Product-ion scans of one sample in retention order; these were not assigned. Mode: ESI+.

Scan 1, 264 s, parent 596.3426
peak	Product m/z	RA %
1	468.2457	100
2	345.1795	80
3	470.2624	48
4	469.2500	44
5	593.3296	40
6	594.3361	40
7	346.1862	23
8	471.2661	20
9	322.1927	19
10	227.1152	17
11	344.1749	11
12	166.0887	9
13	347.1814	8
14	350.1839	8
15	463.2627	7
16	369.1961	6
17	481.2817	6
18	180.0984	5
19	368.1957	5
20	340.2006	5
21	255.1083	5
22	301.1489	5

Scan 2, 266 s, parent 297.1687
peak	Product m/z	RA %
1	285.1576	100
2	107.0537	46
3	124.0805	40
4	286.1608	39
5	211.1226	35
6	271.1478	32
7	96.0883	27
8	164.0761	26
9	180.1035	24
10	283.1453	24
11	212.1279	23
12	136.0781	23
13	126.0950	22
14	125.0861	21
15	269.1303	19
16	110.0628	14
17	133.1035	14
18	270.1332	11
19	295.1856	11
20	161.1246	11
21	251.1505	10
22	91.0519	10

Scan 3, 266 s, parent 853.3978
peak	Product m/z	RA %
1	617.2516	100
2	323.0907	96
3	587.2358	68
4	439.1877	50
5	618.2552	29
6	588.2349	27
7	589.2473	22
8	315.1364	18
9	559.2424	15
10	324.0988	12
11	279.1745	12
12	808.9985	12
13	206.1145	12
14	267.1681	11
15	560.2425	11
16	480.2794	10
17	464.1863	10
18	593.3269	9
19	298.1112	9
20	293.1513	9
21	619.2407	9
22	215.1459	9

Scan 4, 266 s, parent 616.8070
peak	Product m/z	RA %
1	235.1052	100
2	207.1157	54
3	405.2057	49
4	334.1752	43
5	490.2338	37
6	136.0790	27
7	277.1872	26
8	391.1821	22
9	472.2814	22
10	613.2955	21
11	325.1674	17
12	297.1792	16
13	614.3021	16
14	229.1549	14
15	195.0668	14
16	171.1166	14
17	454.2637	14
18	217.1368	13
19	365.1523	13
20	455.2509	13
21	263.1393	13
22	250.1050	12

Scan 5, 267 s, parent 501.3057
peak	Product m/z	RA %
1	245.1635	100
2	217.1691	58
3	273.1598	31
4	134.0995	24
5	116.0750	18
6	132.0835	17
7	246.1660	17
8	98.0988	17
9	228.0449	15
10	229.1567	9
11	218.1691	6
12	331.1229	5
13	274.1577	5
14	180.1025	5
15	229.0467	5
16	225.1663	4
17	93.0751	4
18	298.1556	4
19	195.0852	4
20	146.0623	3
21	173.1311	3
22	133.1076	3

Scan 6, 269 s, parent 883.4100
peak	Product m/z	RA %
1	617.2472	100
2	618.2498	45
3	323.0915	45
4	439.1841	40
5	440.1902	15
6	589.2662	14
7	615.2325	14
8	250.1436	14
9	422.1571	12
10	619.2479	10
11	315.1343	8
12	590.2501	7
13	324.0959	7
14	483.2241	7
15	137.0618	7
16	493.1933	7
17	256.0583	7
18	201.1204	6
19	593.3309	6
20	207.0625	6
21	883.4041	6
22	228.1395	5

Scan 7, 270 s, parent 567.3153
peak	Product m/z	RA %
1	311.1735	100
2	567.3170	77
3	234.1493	48
4	116.0737	30
5	312.1801	28
6	137.0619	24
7	216.1439	21
8	339.1762	17
9	180.1035	15
10	565.3810	11
11	329.2247	11
12	565.3046	11
13	322.1606	11
14	350.1456	10
15	107.0513	9
16	177.0605	9
17	191.0795	9
18	151.1511	9
19	259.1049	9
20	151.0777	8
21	225.1559	8
22	281.1533	8

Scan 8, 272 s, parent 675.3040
peak	Product m/z	RA %
1	383.1267	100
2	180.1040	84
3	384.1280	18
4	470.2617	12
5	263.1449	11
6	181.1074	11
7	305.1783	8
8	303.1764	7
9	177.0550	7
10	658.3150	7
11	451.1681	6
12	163.0362	6
13	293.1509	6
14	204.0314	5
15	310.0750	5
16	126.0860	5
17	471.2658	5
18	436.1433	5
19	286.1494	5
20	672.3096	5
21	121.0728	4
22	277.1208	4

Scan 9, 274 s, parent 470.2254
peak	Product m/z	RA %
1	345.1400	100
2	346.1438	27
3	228.0442	19
4	180.1036	18
5	261.1304	9
6	122.0601	9
7	164.0695	8
8	157.1041	8
9	145.0979	7
10	207.1384	6
11	149.0984	6
12	130.0971	6
13	220.1337	5
14	224.1011	5
15	131.0923	5
16	174.0692	5
17	241.0838	5
18	159.1046	5
19	347.1463	5
20	134.1036	5
21	327.1274	5
22	319.2306	5

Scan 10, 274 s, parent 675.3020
peak	Product m/z	RA %
1	383.1268	100
2	180.1030	57
3	384.1337	16
4	303.1730	13
5	470.2586	11
6	331.0765	8
7	195.0673	8
8	181.1100	7
9	305.1826	7
10	86.1013	6
11	407.1146	6
12	177.0621	5
13	262.1200	5
14	345.1794	5
15	213.1204	5
16	263.1247	5
17	373.0973	5
18	304.1731	5
19	233.0985	4
20	197.1258	4
21	471.2712	4
22	229.1583	4

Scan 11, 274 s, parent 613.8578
peak	Product m/z	RA %
1	245.0750	100
2	316.1121	97
3	217.0813	48
4	429.1956	36
5	232.1395	29
6	345.2243	21
7	571.3934	18
8	175.1177	17
9	458.3038	17
10	612.3500	14
11	430.1981	13
12	246.0825	12
13	611.2897	11
14	180.1015	10
15	528.2721	10
16	263.1407	10
17	204.0852	9
18	191.1000	8
19	284.1932	8
20	228.1354	8
21	462.2693	7
22	159.0923	7

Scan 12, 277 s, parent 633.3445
peak	Product m/z	RA %
1	264.1242	100
2	377.2043	50
3	116.0726	19
4	265.1273	15
5	405.2053	11
6	193.0821	8
7	406.2053	8
8	378.2273	8
9	169.1365	7
10	378.2013	7
11	385.1537	6
12	187.1467	6
13	631.3586	6
14	229.1527	5
15	398.1886	5
16	86.1033	5
17	165.0923	5
18	290.1291	5
19	175.0343	5
20	267.1175	4
21	290.1010	4
22	347.2187	4

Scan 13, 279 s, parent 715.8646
peak	Product m/z	RA %
1	217.1382	100
2	245.1314	34
3	166.0894	19
4	304.1246	14
5	218.1420	13
6	104.0564	12
7	294.1809	11
8	412.2034	11
9	401.1929	11
10	246.1297	10
11	373.2712	9
12	453.1822	9
13	136.0788	9
14	538.2629	9
15	263.1385	9
16	186.0856	8
17	229.1528	8
18	251.1318	8
19	344.1354	8
20	702.4182	8
21	711.3568	8
22	472.1891	7

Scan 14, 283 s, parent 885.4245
peak	Product m/z	RA %
1	267.1713	100
2	619.2658	92
3	620.2703	35
4	885.4360	28
5	250.1425	23
6	325.1052	22
7	351.0889	20
8	353.1007	19
9	268.1699	15
10	441.2017	14
11	293.1483	14
12	209.0793	12
13	249.1217	11
14	621.2697	10
15	423.1911	10
16	617.2535	10
17	244.1054	9
18	619.2083	9
19	462.2707	8
20	364.2076	8
21	261.1565	7
22	326.1083	7

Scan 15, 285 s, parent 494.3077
peak	Product m/z	RA %
1	204.0646	100
2	312.1920	85
3	180.1023	72
4	258.1852	48
5	313.1764	44
6	330.2052	26
7	369.1421	26
8	331.2095	26
9	245.1539	24
10	161.0637	22
11	287.1640	20
12	171.0843	19
13	173.0595	18
14	182.0807	18
15	95.0927	17
16	136.0784	17
17	181.1063	17
18	304.1875	15
19	135.1212	15
20	130.0692	14
21	376.2125	13
22	133.0434	13

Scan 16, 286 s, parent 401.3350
peak	Product m/z	RA %
1	228.0468	100
2	229.0504	21
3	109.1044	15
4	383.3193	12
5	182.0596	9
6	366.3037	9
7	348.2904	9
8	110.0631	9
9	210.2242	8
10	175.1459	7
11	199.1175	7
12	194.0626	7
13	242.1740	7
14	159.0986	6
15	195.1532	6
16	198.0845	6
17	137.0979	6
18	137.0589	6
19	216.1211	6
20	191.0775	6
21	163.1150	5
22	121.1059	5

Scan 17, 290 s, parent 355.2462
peak	Product m/z	RA %
1	200.2009	100
2	202.2163	43
3	105.0733	30
4	145.1018	22
5	185.1344	22
6	355.2444	22
7	147.1161	21
8	184.2080	20
9	159.1213	18
10	109.0718	17
11	201.2025	17
12	171.1098	17
13	187.1468	15
14	84.0844	13
15	95.0916	13
16	133.1047	13
17	247.0684	12
18	119.0898	12
19	145.8884	12
20	150.0759	11
21	215.1390	11
22	282.1071	11

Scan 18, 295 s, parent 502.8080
peak	Product m/z	RA %
1	355.2582	100
2	187.1462	69
3	373.2787	37
4	371.2556	31
5	353.2459	24
6	215.1353	20
7	262.1116	17
8	389.2569	15
9	315.1517	12
10	261.1095	11
11	337.2560	11
12	191.1038	10
13	180.1045	10
14	388.2122	10
15	217.1171	9
16	483.2626	8
17	143.0885	8
18	159.1190	8
19	289.2079	8
20	317.1449	8
21	116.0725	8
22	500.2760	8

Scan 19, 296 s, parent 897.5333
peak	Product m/z	RA %
1	373.2713	100
2	355.2609	76
3	356.2637	23
4	353.2441	15
5	374.2764	15
6	357.2770	10
7	471.2858	10
8	372.2660	10
9	389.1985	9
10	406.2666	9
11	215.1443	8
12	411.1966	8
13	389.2654	8
14	415.2481	8
15	418.2549	7
16	433.3244	7
17	161.1297	7
18	229.1086	7
19	371.2817	7
20	416.2179	7
21	158.0949	6
22	244.1293	6

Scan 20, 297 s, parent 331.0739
peak	Product m/z	RA %
1	228.0484	100
2	182.0598	27
3	229.0474	25
4	315.0459	22
5	117.0713	13
6	91.0607	11
7	166.0636	10
8	273.0298	9
9	200.0754	9
10	228.0133	8
11	230.0360	8
12	184.0777	8
13	181.0729	7
14	110.0791	7
15	321.0083	7
16	256.0347	7
17	183.0875	7
18	259.1456	7
19	185.1281	6
20	200.0397	6
21	140.0541	6
22	173.0965	6

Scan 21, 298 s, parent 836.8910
peak	Product m/z	RA %
1	431.2753	100
2	373.2728	89
3	391.2837	37
4	355.2629	36
5	374.2753	24
6	426.3217	21
7	432.2794	16
8	392.2866	11
9	409.2917	11
10	356.2654	10
11	427.3252	6
12	375.2821	5
13	449.2910	5
14	433.2803	2
15	410.2938	2
16	283.1314	2
17	632.4129	2
18	817.5816	2
19	337.2458	2
20	393.2910	2
21	818.5767	2
22	390.2693	1

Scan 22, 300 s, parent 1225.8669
peak	Product m/z	RA %
1	817.5810	100
2	373.2702	54
3	818.5848	53
4	391.2838	37
5	819.5878	16
6	374.2769	14
7	409.2932	14
8	355.2612	13
9	392.2858	11
10	799.5688	5
11	356.2652	5
12	410.2946	5
13	407.2758	3
14	820.5944	3
15	375.2823	2
16	800.5674	2
17	815.5628	2
18	408.2853	1
19	371.2541	1
20	816.5544	1

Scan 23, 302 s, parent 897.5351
peak	Product m/z	RA %
1	373.2711	100
2	355.2617	85
3	374.2743	21
4	356.2639	18
5	337.2519	9
6	375.2303	7
7	391.2805	7
8	371.2576	6
9	392.2889	4
10	395.2873	4
11	490.2897	4
12	262.1559	4
13	426.3181	4
14	116.0751	4
15	293.2139	4
16	489.3090	4
17	375.2725	4
18	413.2962	4
19	461.2156	4
20	491.2887	4
21	431.2693	4
22	471.3082	4

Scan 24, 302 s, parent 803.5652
peak	Product m/z	RA %
1	341.2457	100
2	359.2585	62
3	342.2475	28
4	355.2573	23
5	395.2872	22
6	373.2739	20
7	360.2610	19
8	377.2748	12
9	512.2672	10
10	343.2516	8
11	323.2354	8
12	277.2183	6
13	396.2934	6
14	295.2299	6
15	395.2368	5
16	361.2590	5
17	189.1118	5
18	397.3016	5
19	513.2739	5
20	359.1880	4
21	190.1157	4
22	394.2282	4

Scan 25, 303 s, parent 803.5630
peak	Product m/z	RA %
1	341.2460	100
2	359.2552	72
3	395.2932	47
4	342.2458	31
5	355.2593	29
6	373.2709	28
7	377.2730	28
8	295.2346	19
9	360.2596	16
10	189.1118	10
11	277.2210	10
12	378.2766	10
13	278.2252	9
14	394.2131	9
15	396.2957	9
16	279.2256	9
17	356.2609	8
18	317.2038	8
19	234.1488	8
20	412.3032	8
21	173.1392	8
22	323.2369	7

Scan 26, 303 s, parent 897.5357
peak	Product m/z	RA %
1	373.2720	100
2	355.2639	63
3	374.2800	33
4	356.2659	22
5	391.2834	9
6	337.2497	8
7	489.3076	7
8	175.1509	6
9	357.2701	5
10	490.2932	5
11	431.2737	5
12	473.1979	5
13	371.2441	4
14	375.2271	4
15	392.2874	4
16	487.3114	4
17	201.1188	4
18	177.0523	4
19	512.2656	4
20	375.2812	3
21	181.1255	3
22	313.2155	3

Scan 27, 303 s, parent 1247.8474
peak	Product m/z	RA %
1	431.2747	100
2	432.2774	24
3	839.5699	19
4	373.2725	12
5	840.5740	11
6	426.3195	7
7	427.3244	7
8	841.5714	6
9	391.2911	5
10	374.2689	4
11	392.2821	3
12	447.2701	3
13	427.2370	3
14	433.2732	3
15	177.0525	3
16	355.2832	3
17	192.0736	2
18	840.4086	2
19	742.3820	2
20	417.1481	2
21	428.2270	2
22	636.2456	2

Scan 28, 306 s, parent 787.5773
peak	Product m/z	RA %
1	379.2928	100
2	361.2847	88
3	380.2977	26
4	362.2860	17
5	381.3024	8
6	344.2569	6
7	420.2333	4
8	383.3268	4
9	254.1421	3
10	377.1695	3
11	137.0638	3
12	227.1720	3
13	345.2766	3
14	135.0843	3
15	295.2292	3
16	249.0838	3
17	160.1112	3
18	363.2872	3
19	278.2010	2
20	365.2176	2
21	335.1033	2
22	84.0477	2

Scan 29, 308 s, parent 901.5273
peak	Product m/z	RA %
1	491.3098	100
2	492.3122	38
3	373.2711	33
4	379.2953	18
5	391.2863	14
6	473.2987	13
7	493.3128	13
8	147.1150	11
9	355.2558	10
10	246.1825	8
11	490.2905	8
12	245.1313	8
13	413.2636	8
14	375.2184	8
15	217.1350	7
16	359.2575	7
17	392.2876	7
18	556.3063	7
19	512.2689	6
20	356.2700	6
21	431.2611	6
22	474.3044	5

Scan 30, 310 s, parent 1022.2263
peak	Product m/z	RA %
1	391.2818	100
2	373.2719	52
3	817.5814	46
4	392.2854	28
5	818.5842	24
6	374.2751	13
7	355.2617	11
8	819.5897	7
9	393.2888	4
10	356.2618	3
11	799.5696	2
12	820.5895	2
13	375.2786	1
14	409.2880	1

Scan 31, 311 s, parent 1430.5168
peak	Product m/z	RA %
1	817.5805	100
2	818.5826	54
3	819.5867	15
4	391.2822	12
5	820.5931	4
6	373.2739	3
7	392.2834	3
8	1225.8834	3
9	1226.8748	2
10	374.2733	2
11	410.2940	1

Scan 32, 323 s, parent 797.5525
peak	Product m/z	RA %
1	355.2608	100
2	373.2740	50
3	356.2637	21
4	389.2644	14
5	374.2775	10
6	357.2700	9
7	367.3232	8
8	371.2520	7
9	353.2490	6
10	246.1621	5
11	177.0586	5
12	343.2635	5
13	391.2748	4
14	245.1470	4
15	337.2541	4
16	359.2802	4
17	375.2785	4
18	368.3332	4
19	391.2053	4
20	367.1193	4
21	640.0308	4
22	386.2046	3

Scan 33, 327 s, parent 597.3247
peak	Product m/z	RA %
1	238.0849	100
2	180.1024	88
3	210.0909	47
4	323.1739	29
5	256.0923	23
6	181.1100	17
7	462.2621	14
8	228.1033	13
9	351.1653	11
10	337.2515	11
11	239.0846	11
12	335.2346	10
13	324.1788	10
14	116.0766	9
15	229.1560	9
16	369.1752	9
17	352.1770	7
18	126.0232	6
19	173.1355	6
20	295.1751	6
21	185.1325	6
22	199.1470	6

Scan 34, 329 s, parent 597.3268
peak	Product m/z	RA %
1	180.1044	100
2	238.0865	93
3	210.0934	37
4	323.1701	33
5	462.2646	29
6	338.2564	14
7	256.0967	13
8	305.1821	13
9	177.0513	12
10	181.1063	11
11	353.2477	10
12	126.0293	10
13	160.1210	10
14	336.2302	10
15	337.2515	10
16	145.1044	9
17	271.1720	9
18	149.0633	9
19	595.3500	9
20	351.1700	8
21	369.1862	8
22	162.0568	8

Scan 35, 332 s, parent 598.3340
peak	Product m/z	RA %
1	180.1030	100
2	162.0571	68
3	208.0603	38
4	146.0634	33
5	181.1069	25
6	190.0530	25
7	337.2420	15
8	462.2580	13
9	319.2437	11
10	149.1380	9
11	126.0251	9
12	210.0953	9
13	239.0988	8
14	182.1116	8
15	162.0299	8
16	123.0835	7
17	323.1662	7
18	145.1027	7
19	183.1190	7
20	304.1789	7
21	209.1371	6
22	307.2075	6

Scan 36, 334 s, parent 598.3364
peak	Product m/z	RA %
1	180.1031	100
2	208.0606	28
3	181.1059	26
4	162.0559	26
5	357.2766	23
6	304.1747	19
7	238.0856	15
8	462.2670	14
9	126.0232	13
10	146.0627	10
11	323.1680	10
12	355.2554	9
13	182.1036	9
14	203.1770	9
15	415.2817	8
16	151.1158	8
17	163.1543	7
18	190.0457	7
19	229.1537	7
20	337.2580	7
21	310.2717	7
22	239.0959	7

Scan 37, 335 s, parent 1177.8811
peak	Product m/z	RA %
1	357.2788	100
2	358.2786	23
3	375.2867	16
4	359.2835	6
5	786.5860	4
6	339.2817	4
7	360.2907	3
8	785.6160	3
9	162.0698	3
10	393.2951	3
11	228.1333	3
12	376.2843	3
13	555.2181	3
14	301.2112	2
15	244.1245	2
16	433.2122	2
17	431.2711	2
18	236.1464	2
19	259.1532	2
20	588.3243	2
21	1147.7764	2
22	648.2169	2

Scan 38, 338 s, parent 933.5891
peak	Product m/z	RA %
1	617.3320	100
2	618.3311	37
3	313.1493	22
4	619.3472	20
5	615.3151	20
6	616.3267	11
7	325.1531	6
8	618.2673	5
9	547.3480	5
10	315.1689	4
11	620.3391	4
12	616.2313	4
13	618.2239	4
14	351.1567	4
15	542.2532	4
16	760.4335	4
17	335.2141	4
18	443.2895	3
19	761.4442	3
20	472.3016	3
21	931.3159	3
22	541.2592	3

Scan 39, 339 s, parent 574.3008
peak	Product m/z	RA %
1	494.3433	100
2	333.2403	83
3	495.3461	45
4	123.0455	34
5	435.2775	21
6	85.0343	17
7	496.3549	16
8	334.2452	16
9	281.1493	11
10	153.0916	7
11	109.1045	6
12	436.2790	6
13	149.0622	6
14	263.1392	6
15	86.0359	6
16	373.1859	6
17	316.2336	5
18	205.1207	5
19	313.1769	5
20	107.0538	5
21	351.2538	5
22	213.1008	5

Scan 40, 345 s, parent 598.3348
peak	Product m/z	RA %
1	180.1034	100
2	162.0567	71
3	208.0602	44
4	190.0505	42
5	337.2510	16
6	462.2643	14
7	303.1695	13
8	181.1061	12
9	355.2634	12
10	163.0576	10
11	304.1747	7
12	463.2606	6
13	470.2586	5
14	191.0524	5
15	338.2505	4
16	305.1804	4
17	227.1773	4
18	227.1429	4
19	173.1334	4
20	146.0602	4
21	126.0268	3
22	124.0784	3

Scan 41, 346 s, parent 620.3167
peak	Product m/z	RA %
1	230.0437	100
2	540.0002	83
3	315.1645	44
4	313.1522	36
5	620.3226	34
6	202.0879	31
7	148.0090	28
8	520.2645	25
9	558.0201	23
10	477.9901	23
11	411.2443	20
12	415.9732	20
13	475.9884	17
14	203.0885	16
15	327.1605	16
16	455.9891	15
17	503.2560	15
18	331.9583	14
19	353.9538	14
20	484.2271	13
21	395.2689	13
22	316.1731	12

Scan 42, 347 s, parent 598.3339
peak	Product m/z	RA %
1	162.0565	100
2	208.0615	50
3	190.0515	38
4	180.1029	21
5	163.0598	11
6	209.0633	7
7	462.2653	6
8	337.2507	5
9	181.1079	4
10	191.0534	4
11	355.2628	3
12	126.0264	3
13	303.1729	2
14	319.2412	2
15	159.1163	2
16	463.2654	2
17	161.1362	2
18	213.1618	2
19	338.2520	2
20	187.1494	1
21	199.1472	1
22	304.1740	1

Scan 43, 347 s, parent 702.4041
peak	Product m/z	RA %
1	333.1808	100
2	334.1814	14
3	287.1752	14
4	398.2373	9
5	184.0771	8
6	227.1806	7
7	474.2539	7
8	333.1389	6
9	277.2125	6
10	337.2285	6
11	199.1799	6
12	587.3385	5
13	361.1726	4
14	202.0802	4
15	195.1398	4
16	399.2514	4
17	271.1485	4
18	180.0995	4
19	446.2642	4
20	253.1548	4
21	340.2306	4
22	171.1106	4

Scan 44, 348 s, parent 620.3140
peak	Product m/z	RA %
1	230.0427	100
2	540.0059	34
3	484.2390	19
4	231.0474	18
5	477.9830	18
6	502.2592	15
7	415.9737	13
8	337.2283	13
9	558.0112	12
10	455.9811	11
11	313.1534	11
12	180.1041	10
13	413.2652	9
14	475.9822	9
15	520.2644	9
16	308.2201	8
17	315.1666	8
18	202.0871	8
19	585.3339	7
20	311.9496	7
21	392.2826	7
22	105.0771	7

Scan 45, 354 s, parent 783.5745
peak	Product m/z	RA %
1	357.2765	100
2	373.2709	79
3	355.2631	69
4	184.0743	56
5	391.2805	40
6	309.2563	34
7	337.2521	24
8	392.2953	20
9	374.2777	20
10	358.2785	17
11	339.2735	16
12	356.2666	16
13	398.2357	12
14	391.2391	11
15	413.2617	9
16	471.2842	9
17	310.2554	9
18	375.2721	8
19	392.2506	8
20	209.1465	7
21	215.1757	7
22	327.2699	7

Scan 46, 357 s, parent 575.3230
peak	Product m/z	RA %
1	271.1796	100
2	299.1733	37
3	272.1818	28
4	319.1848	26
5	172.1173	16
6	158.0975	12
7	206.1034	8
8	229.1547	8
9	116.0741	7
10	347.1748	7
11	124.1183	6
12	412.2596	5
13	97.0688	5
14	153.0928	4
15	300.1859	4
16	320.1892	4
17	188.1421	4
18	178.0675	4
19	332.2368	3
20	173.1287	3
21	517.2158	3
22	429.2788	3

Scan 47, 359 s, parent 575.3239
peak	Product m/z	RA %
1	271.1785	100
2	299.1762	54
3	272.1810	24
4	319.1847	23
5	158.0981	13
6	412.2579	10
7	229.1551	7
8	172.1179	7
9	300.1792	6
10	206.0978	5
11	320.1873	5
12	347.1775	5
13	273.1870	4
14	413.2624	4
15	124.1147	4
16	267.1160	3
17	208.1074	3
18	321.1787	3
19	320.1629	3
20	116.0730	3
21	163.0802	3
22	98.1027	3

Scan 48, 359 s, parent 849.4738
peak	Product m/z	RA %
1	437.1924	100
2	480.2498	39
3	315.1714	31
4	415.2086	23
5	438.1900	20
6	621.3294	20
7	481.2502	18
8	497.3064	16
9	229.1566	14
10	119.0889	12
11	734.4072	11
12	412.2240	10
13	402.2578	10
14	593.3325	10
15	569.3269	10
16	541.3381	10
17	208.0612	8
18	355.2585	8
19	287.1692	8
20	807.9922	8
21	135.0834	8
22	413.2677	7

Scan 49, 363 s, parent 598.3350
peak	Product m/z	RA %
1	162.0567	100
2	208.0610	62
3	190.0506	48
4	355.2607	35
5	356.2644	10
6	462.2644	10
7	337.2516	9
8	163.0595	9
9	209.0640	9
10	146.0623	7
11	227.1411	5
12	192.0679	5
13	191.0559	4
14	319.2401	4
15	199.1478	4
16	463.2652	3
17	213.1637	3
18	338.2534	3
19	159.1180	3
20	126.0268	3
21	245.1530	3
22	209.1339	2

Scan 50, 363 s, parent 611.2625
peak	Product m/z	RA %
1	208.0619	100
2	462.2645	82
3	162.0571	64
4	355.2613	53
5	190.0498	40
6	478.2627	36
7	337.2500	34
8	480.2730	27
9	463.2646	16
10	227.1428	13
11	460.2498	13
12	335.2342	11
13	319.2383	11
14	338.2574	8
15	461.2464	8
16	126.0229	8
17	514.2759	7
18	177.0583	7
19	479.2619	7
20	260.0914	6
21	336.2393	6
22	516.3102	5

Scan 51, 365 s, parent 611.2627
peak	Product m/z	RA %
1	462.2622	100
2	208.0604	54
3	478.2583	26
4	337.2524	21
5	463.2695	21
6	335.2367	21
7	190.0494	20
8	355.2635	14
9	460.2475	14
10	162.0571	10
11	126.0230	9
12	338.2570	8
13	213.1652	7
14	461.2536	7
15	319.2376	6
16	480.2732	6
17	479.2633	6
18	209.1351	5
19	241.1952	5
20	498.2814	5
21	481.2742	5
22	353.2457	5

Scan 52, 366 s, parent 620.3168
peak	Product m/z	RA %
1	230.0418	100
2	484.2472	42
3	540.0041	41
4	148.0063	35
5	395.2528	32
6	413.2603	25
7	231.0420	22
8	620.3170	21
9	502.2619	18
10	520.2706	18
11	477.9882	18
12	393.9731	16
13	521.2643	14
14	414.2636	14
15	396.2533	13
16	475.9927	13
17	485.2574	12
18	558.0145	11
19	359.2319	11
20	509.3175	7
21	378.2383	6
22	469.2152	6

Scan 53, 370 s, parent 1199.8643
peak	Product m/z	RA %
1	807.5735	100
2	415.2799	76
3	808.5775	53
4	416.2837	18
5	809.5815	14
6	433.2914	12
7	410.3245	4
8	786.5942	4
9	785.5910	4
10	434.2936	3
11	417.2868	3
12	810.5838	2
13	357.2776	2
14	411.3282	2
15	787.5979	2

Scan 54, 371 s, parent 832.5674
peak	Product m/z	RA %
1	440.2757	100
2	299.2567	73
3	422.2650	27
4	441.2788	23
5	300.2606	11
6	379.2204	8
7	437.1903	6
8	216.0645	6
9	423.2671	6
10	438.3531	5
11	442.2780	5
12	268.2636	4
13	438.1975	3
14	301.2635	3
15	198.0499	2
16	359.2572	2
17	439.2505	2
18	439.3640	1
19	155.0105	1
20	299.2019	1

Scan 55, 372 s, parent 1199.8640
peak	Product m/z	RA %
1	807.5741	100
2	415.2805	83
3	808.5778	52
4	416.2842	21
5	433.2910	14
6	809.5796	14
7	410.3250	5
8	786.5958	5
9	785.5925	4
10	434.2943	4
11	417.2872	3
12	411.3279	3
13	357.2780	3
14	787.5949	2
15	810.5812	2
16	375.2890	1
17	358.2806	1

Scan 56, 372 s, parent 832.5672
peak	Product m/z	RA %
1	440.2754	100
2	299.2559	69
3	422.2647	30
4	441.2779	26
5	300.2617	15
6	423.2746	7
7	437.1954	7
8	379.2237	6
9	442.2795	4
10	438.2000	3
11	216.0641	3
12	438.3538	3
13	268.2611	2
14	424.2721	2
15	357.2795	2
16	439.2371	2
17	198.0562	2
18	380.2302	2
19	439.3546	2
20	358.2757	1
21	301.2653	1
22	439.1982	1

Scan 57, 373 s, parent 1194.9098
peak	Product m/z	RA %
1	415.2798	100
2	807.5720	86
3	410.3250	61
4	785.5908	48
5	357.2776	24
6	786.5951	23
7	433.2903	22
8	411.3279	14
9	375.2866	14
10	808.5712	11
11	787.5990	8
12	358.2812	7
13	416.2823	5
14	376.2902	4
15	767.5828	3
16	412.3288	2
17	434.2914	2
18	393.2982	2
19	413.2663	2
20	768.5830	2
21	805.5649	2
22	802.6199	1

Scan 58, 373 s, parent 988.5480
peak	Product m/z	RA %
1	498.2853	100
2	480.2735	44
3	462.2658	43
4	499.2896	29
5	208.0629	28
6	481.2758	18
7	463.2696	15
8	596.2509	11
9	478.2559	9
10	594.2445	7
11	496.2635	6
12	516.2941	5
13	500.2914	5
14	357.2778	5
15	337.2507	5
16	598.3336	5
17	514.2828	4
18	464.2744	3
19	517.3033	3
20	355.2579	3
21	460.2516	3
22	599.3416	3

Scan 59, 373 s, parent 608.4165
peak	Product m/z	RA %
1	357.2776	100
2	358.2817	31
3	467.2694	12
4	449.2624	9
5	478.2687	7
6	460.2545	7
7	359.2955	7
8	450.2575	7
9	209.1590	6
10	490.3326	6
11	132.1024	5
12	529.2893	5
13	275.1996	5
14	211.1468	5
15	195.1381	5
16	205.1761	5
17	257.0655	5
18	462.2501	5
19	151.0724	4
20	477.2565	4
21	591.9445	4
22	177.1286	4

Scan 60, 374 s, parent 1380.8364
peak	Product m/z	RA %
1	498.2901	100
2	596.2529	73
3	988.5524	61
4	499.2917	31
5	989.5561	28
6	516.2971	18
7	597.2565	17
8	908.5707	11
9	614.2733	11
10	517.3006	11
11	480.2704	10
12	594.2379	10
13	598.2457	10
14	500.2805	10
15	991.5949	9
16	785.5856	8
17	891.5981	8
18	990.4044	8
19	481.2712	7
20	990.5602	7
21	235.1628	7
22	173.0264	6

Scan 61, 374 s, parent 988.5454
peak	Product m/z	RA %
1	498.2888	100
2	480.2751	63
3	462.2635	46
4	499.2906	24
5	208.0586	23
6	463.2674	17
7	481.2768	13
8	596.2491	11
9	496.2718	10
10	516.3006	9
11	478.2623	9
12	337.2552	8
13	594.2434	7
14	597.2542	6
15	514.2913	6
16	500.2925	6
17	464.2712	5
18	482.2841	4
19	355.2678	4
20	460.2531	4
21	465.2696	3
22	595.3419	3

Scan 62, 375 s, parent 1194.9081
peak	Product m/z	RA %
1	415.2790	100
2	807.5729	57
3	413.2629	54
4	410.3232	36
5	433.2892	19
6	785.5889	18
7	408.3085	15
8	357.2799	14
9	786.5852	10
10	375.2884	10
11	805.5516	8
12	808.5709	8
13	411.3279	7
14	414.2662	6
15	416.2802	5
16	787.5974	4
17	358.2843	3
18	409.3146	3
19	376.2944	3
20	408.2672	3
21	359.2873	3
22	806.5576	2

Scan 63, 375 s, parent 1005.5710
peak	Product m/z	RA %
1	498.2867	100
2	533.3209	74
3	613.2841	59
4	480.2749	37
5	534.3226	34
6	516.2936	33
7	499.2888	30
8	462.2646	29
9	357.2782	27
10	481.2810	24
11	614.2842	22
12	208.0621	20
13	520.2634	18
14	531.3047	17
15	596.2543	15
16	536.2583	13
17	618.2282	13
18	514.2752	13
19	517.3100	12
20	615.2784	11
21	223.0995	10
22	619.3247	8

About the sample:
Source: Mus musculus
Acquired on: maXis 4G
Treatment: taurocholic acid gavage
Material: feces
Extract: methanol-water (7:3)
Title: Bile acids gavage experiment
Repository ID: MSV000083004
